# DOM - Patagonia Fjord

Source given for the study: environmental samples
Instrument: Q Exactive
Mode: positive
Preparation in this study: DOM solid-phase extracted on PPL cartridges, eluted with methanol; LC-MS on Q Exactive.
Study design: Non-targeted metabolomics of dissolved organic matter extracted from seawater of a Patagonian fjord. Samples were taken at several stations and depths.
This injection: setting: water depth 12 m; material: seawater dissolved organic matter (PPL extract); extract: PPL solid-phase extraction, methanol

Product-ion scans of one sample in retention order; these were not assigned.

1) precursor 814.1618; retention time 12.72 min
# WEAK (up to 15%)
400.9840
# STRONG (over 15%)
91.0574, 131.0523, 149.0448, 167.0554, 225.0430, 239.0949, 285.0097, 299.0616, 344.9762, 355.0699, 359.0284, 415.0366, 418.9951, 420.9931, 460.9511, 475.0035, 489.0555

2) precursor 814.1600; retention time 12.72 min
# WEAK (up to 15%)
223.0639, 263.0950
# STRONG (over 15%)
91.0574, 131.0523, 149.0449, 167.0555, 225.0430, 239.0951, 285.0096, 299.0618, 344.9763, 355.0694, 359.0287, 415.0369, 418.9954, 420.9934, 460.9517, 489.0557

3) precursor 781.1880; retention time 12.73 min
# WEAK (up to 15%)
85.9418, 123.8778, 167.0555, 197.7733, 299.0639, 301.0576, 302.0603, 336.6783, 362.0259, 402.9155, 675.2420
# STRONG (over 15%)
91.0574, 781.1897

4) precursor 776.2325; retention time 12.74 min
# WEAK (up to 15%)
149.0449, 239.0951, 268.9780, 281.0505, 297.0831, 344.9766, 373.0799, 415.0368
# STRONG (over 15%)
91.0574, 167.0555, 223.0639, 225.0431, 285.0098, 299.0618, 355.0700, 359.0285, 371.1015, 429.0888

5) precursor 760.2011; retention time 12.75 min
# WEAK (up to 15%)
149.0452, 167.0553, 227.0220, 268.9786, 281.0508, 283.0305, 297.0827, 303.0201, 373.0808
# STRONG (over 15%)
91.0574, 223.0639, 225.0430, 285.0097, 299.0617, 355.0700, 359.0286, 371.1014, 429.0884

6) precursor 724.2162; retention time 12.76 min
# WEAK (up to 15%)
91.0574, 143.0522, 167.0555, 225.0428, 277.0379, 285.0100, 291.0898, 295.0485, 299.0618, 355.0696, 393.1036, 467.1225, 499.0939
# STRONG (over 15%)
161.0629, 217.0711, 351.0566, 425.0753, 647.1317

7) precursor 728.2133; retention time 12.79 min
# WEAK (up to 15%)
91.0574, 143.0521, 162.0661, 163.0588, 352.0574, 353.0547, 354.0552, 425.0765, 650.1331
# STRONG (over 15%)
161.0629, 217.0710, 218.0719, 219.0680, 426.0759, 427.0736, 428.0749, 429.0723, 651.1309

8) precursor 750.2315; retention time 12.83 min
# WEAK (up to 15%)
78.1032, 143.0518, 188.0390, 291.0899, 308.1792, 347.1648, 499.0952, 689.1813
# STRONG (over 15%)
161.0628, 217.0712, 351.0572, 425.0746, 647.1309

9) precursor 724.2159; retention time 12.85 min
# WEAK (up to 15%)
143.0523, 291.0899, 499.0940, 689.1784
# STRONG (over 15%)
161.0629, 217.0712, 351.0567, 425.0754, 647.1320

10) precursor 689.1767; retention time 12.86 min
# WEAK (up to 15%)
108.8942, 113.0560, 291.0903, 385.1787, 499.0940, 520.2783
# STRONG (over 15%)
161.0630, 217.0710, 351.0557, 425.0755

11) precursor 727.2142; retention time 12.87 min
# WEAK (up to 15%)
143.0524, 162.0643, 220.0709, 351.0567, 352.0581, 353.0545, 425.0756, 502.0938, 649.1302
# STRONG (over 15%)
161.0629, 217.0712, 218.0723, 219.0682, 426.0762, 427.0740, 428.0741, 650.1305, 692.1768

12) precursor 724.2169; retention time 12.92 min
# WEAK (up to 15%)
91.0576, 143.0520, 167.0549, 267.0718, 291.0909, 418.9920, 425.1339, 446.7112, 499.0213, 499.0948, 689.1835
# STRONG (over 15%)
161.0630, 217.0713, 351.0554, 425.0758, 647.1324

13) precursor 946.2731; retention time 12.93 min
# WEAK (up to 15%)
91.0575, 143.0523, 149.0452, 167.0555, 355.0705, 359.0271, 365.1091, 647.1340, 869.1926
# STRONG (over 15%)
161.0629, 217.0713, 285.0095, 291.0900, 299.0617, 351.0565, 425.0753, 499.0946, 573.1135

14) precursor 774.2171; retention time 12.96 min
# WEAK (up to 15%)
91.0575, 149.0450, 167.0554, 181.0712, 223.0640, 225.0431, 239.0958, 281.0511, 285.0115, 344.9769, 355.0698, 415.0369, 429.0912, 503.1105, 677.4835
# STRONG (over 15%)
237.0796, 299.0620, 359.0292

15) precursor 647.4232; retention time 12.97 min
# WEAK (up to 15%)
181.0834, 199.7990, 226.9590, 385.1836, 444.3549
# STRONG (over 15%)
123.0418, 367.1078, 423.1723, 479.2356, 527.3920, 535.2977, 591.3539, 647.4293

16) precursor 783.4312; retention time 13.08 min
# WEAK (up to 15%)
198.9648, 228.9751, 270.9861, 273.1804, 286.9800, 288.9972, 385.1785, 453.2820
# STRONG (over 15%)
329.0281, 555.2214, 783.4301

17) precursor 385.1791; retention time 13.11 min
# WEAK (up to 15%)
84.9601, 90.9767, 123.0420, 197.0792, 204.1935, 206.9291, 232.9281, 250.9409, 310.8490, 311.1467, 324.3265
# STRONG (over 15%)
385.1793

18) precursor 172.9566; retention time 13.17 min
# WEAK (up to 15%)
99.0033, 104.0087, 108.9139, 145.0354, 167.9510, 172.9564
# STRONG (over 15%)
90.9033, 122.0193, 131.9299, 132.0036, 149.9405, 150.0143

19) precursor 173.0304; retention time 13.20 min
# WEAK (up to 15%)
90.9033, 97.0077, 99.0033, 104.0086, 131.9298, 145.0351, 173.0303
# STRONG (over 15%)
122.0193, 132.0036, 149.9405, 150.0143

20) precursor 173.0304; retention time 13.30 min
# WEAK (up to 15%)
90.9034, 99.0034, 104.0089, 131.9299, 173.0302
# STRONG (over 15%)
122.0193, 132.0036, 149.9406, 150.0143

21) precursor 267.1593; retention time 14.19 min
# STRONG (over 15%)
99.0440, 107.0855, 109.0649, 121.1010, 123.0804, 145.1011, 149.0962, 167.1072, 171.1167, 173.0962, 189.1273, 191.1065, 203.1432, 207.1371, 209.1174, 231.1381, 249.1486, 267.1576

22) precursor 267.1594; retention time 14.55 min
# STRONG (over 15%)
95.0854, 99.0440, 109.0646, 121.1012, 123.0808, 125.0599, 147.1170, 149.0963, 167.1064, 171.1165, 173.0963, 189.1278, 191.1066, 207.1384, 209.1173, 231.1386, 249.1487, 267.1575

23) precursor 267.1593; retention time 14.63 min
# STRONG (over 15%)
85.0649, 99.0441, 107.0855, 109.0649, 111.0803, 121.1011, 123.0803, 145.1009, 149.0960, 167.1064, 171.1167, 173.0966, 189.1280, 191.1066, 209.1174, 231.1382, 249.1484, 267.1575

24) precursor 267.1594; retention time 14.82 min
# STRONG (over 15%)
93.0699, 99.0440, 107.0856, 109.0648, 121.1013, 123.0805, 139.0753, 145.1011, 149.0963, 167.1062, 171.1171, 189.1271, 191.1068, 207.1376, 209.1172, 231.1381, 249.1484, 267.1576
